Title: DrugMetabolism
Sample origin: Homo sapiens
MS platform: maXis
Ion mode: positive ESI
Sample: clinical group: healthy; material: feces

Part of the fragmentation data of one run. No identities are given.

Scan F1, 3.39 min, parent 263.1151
261.109:100 263.113:32

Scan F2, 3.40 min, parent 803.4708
180.101:42 209.127:10 303.171:59 304.176:15 305.189:19 374.208:10 387.215:16 388.226:11 499.291:54 500.299:21 501.309:32 502.313:8 511.293:100 512.292:28 513.307:66 514.308:31 678.396:6 803.469:47

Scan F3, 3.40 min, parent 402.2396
126.087:10 148.110:16 165.138:5 166.085:16 168.100:16 180.101:100 181.103:5 209.126:11 277.153:5 291.171:9 293.184:16 303.170:28 305.189:6 339.704:9 374.210:12 386.209:7 387.216:30 388.226:20

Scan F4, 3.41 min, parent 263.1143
261.110:100 263.114:27

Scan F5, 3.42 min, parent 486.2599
180.102:3 221.158:1 261.113:5 273.129:1 303.171:2 329.149:2 345.148:4 346.151:4 351.231:2 359.164:4 360.165:2 361.175:14 362.189:2 387.256:1 413.267:1 426.240:5 484.278:2 486.260:100

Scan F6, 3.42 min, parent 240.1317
105.030:19 117.088:10 163.074:100 164.078:11

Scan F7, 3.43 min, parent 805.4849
148.111:7 180.100:35 209.127:14 293.186:4 305.187:37 306.188:6 388.228:9 501.306:46 502.310:15 513.308:100 514.311:25 515.314:5 597.365:5 805.481:13

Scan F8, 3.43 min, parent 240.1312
105.031:20 117.088:13 163.074:100 164.077:11

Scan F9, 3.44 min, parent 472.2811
180.101:100 181.104:10 261.109:14 305.187:32 306.190:8

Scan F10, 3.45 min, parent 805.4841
148.109:4 180.101:61 181.103:9 209.127:17 293.187:6 303.166:4 305.186:38 306.193:7 388.225:11 395.296:5 501.307:49 502.308:18 513.305:100 514.307:34 515.309:7 597.365:5 805.487:19

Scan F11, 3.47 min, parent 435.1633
168.102:3 189.109:2 201.164:2 227.127:5 245.135:4 247.163:2 381.274:2 397.219:3 412.217:3 414.336:4 415.227:3 417.247:2 419.321:2 432.347:11 433.251:7 433.296:2 433.351:5 435.164:100

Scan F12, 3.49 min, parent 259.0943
179.005:2 181.152:2 189.028:3 209.124:2 212.110:2 218.133:3 224.093:3 241.109:2 259.096:100

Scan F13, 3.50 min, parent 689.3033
180.096:17 204.086:21 261.117:18 273.131:21 293.186:23 301.119:31 317.154:50 318.155:16 343.129:36 344.131:31 361.140:37 379.296:32 428.180:20 445.158:48 446.185:17 564.217:58 643.333:16 689.305:100

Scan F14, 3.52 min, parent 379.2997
149.118:3 163.071:3 203.104:3 220.137:3 227.179:4 245.189:6 273.185:8 290.216:3 344.257:23 345.260:6 361.286:61 362.274:13 365.320:6 377.196:6 377.229:6 379.296:100

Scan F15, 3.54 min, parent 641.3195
89.056:9 133.083:8 177.111:6 180.103:9 224.094:16 293.188:7 301.152:17 302.161:6 328.150:6 347.158:6 429.165:29 430.168:7 431.186:19 516.236:100 517.241:32 518.240:9 639.295:9 641.316:37

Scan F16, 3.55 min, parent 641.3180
80.050:24 89.056:50 102.065:34 124.081:44 133.082:64 146.094:24 155.098:20 168.101:34 177.112:41 180.099:30 199.124:34 210.113:20 301.150:21 349.209:27 431.180:38 516.233:100 517.236:31 641.315:48

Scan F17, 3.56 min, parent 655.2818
89.056:18 102.068:8 133.086:17 166.087:7 177.113:8 180.100:8 221.137:10 243.149:6 301.156:17 337.102:13 338.113:13 343.179:6 431.185:14 432.192:6 619.280:6 652.303:6 653.276:9 655.280:100

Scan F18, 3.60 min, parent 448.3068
149.137:15 173.133:13 201.032:12 255.213:15 297.222:16 309.257:79 310.257:17 337.255:35 355.266:55 356.259:16 373.277:31 411.293:23 412.288:59 429.298:34 430.307:24 445.216:21 446.223:14 448.310:100

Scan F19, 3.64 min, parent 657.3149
80.051:21 89.057:54 102.064:51 124.078:57 133.084:100 146.093:22 155.098:27 168.107:28 177.112:57 190.117:17 199.127:14 221.139:26 301.154:47 430.177:13 532.230:55 533.231:19 655.286:13 657.313:30

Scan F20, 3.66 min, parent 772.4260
89.056:10 102.065:4 133.086:4 146.093:7 177.113:5 180.100:55 181.106:13 303.170:58 304.175:11 305.186:16 357.180:49 358.187:14 359.198:9 482.265:100 483.269:25 484.281:60 485.286:17 649.353:6

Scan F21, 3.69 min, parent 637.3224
180.101:12 301.158:10 345.147:100 346.145:10 429.166:7 431.179:9 637.324:13

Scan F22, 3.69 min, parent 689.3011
204.085:22 235.141:28 236.152:26 298.116:26 300.123:32 301.120:46 317.148:20 319.131:23 343.129:100 344.112:39 353.108:31 354.105:23 361.139:27 428.181:40 429.190:27 535.254:20 564.218:20 689.303:58

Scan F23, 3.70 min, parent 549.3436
134.093:8 180.101:100 181.104:13 255.151:8 257.165:73 258.168:13 303.171:9 305.187:42 306.188:6 337.107:4 424.260:6 547.330:8 549.343:20

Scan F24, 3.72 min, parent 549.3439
134.094:8 180.101:100 181.104:10 257.165:72 258.169:14 305.187:49 306.190:6 424.259:6 549.344:21

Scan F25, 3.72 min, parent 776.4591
180.101:57 303.172:5 305.185:19 359.197:16 484.281:100 485.285:34 486.286:7 776.462:6

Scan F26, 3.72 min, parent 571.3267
180.100:14 181.104:8 202.085:18 303.167:6 315.161:9 316.170:7 327.166:10 337.108:11 361.145:5 377.145:14 381.176:6 409.175:6 410.179:7 427.193:9 445.196:9 569.303:15 569.362:9 571.323:100

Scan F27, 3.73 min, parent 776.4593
180.101:48 181.105:6 305.187:19 306.190:4 359.198:13 484.281:100 485.284:33 486.287:6 776.464:6

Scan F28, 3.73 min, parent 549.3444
134.094:9 180.101:100 181.106:14 245.169:5 255.147:5 257.165:62 258.169:8 305.186:33 306.188:7 424.259:8 547.356:6 549.346:15

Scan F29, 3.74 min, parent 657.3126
180.102:7 273.156:7 301.154:62 302.160:17 303.165:5 305.181:4 328.145:11 413.176:8 430.170:30 431.182:6 484.278:4 532.230:100 533.234:32 534.235:11 655.249:5 655.301:7 655.381:5 657.312:90

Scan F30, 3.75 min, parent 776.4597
180.101:47 181.103:5 305.186:23 306.187:4 359.198:11 484.282:100 485.285:31
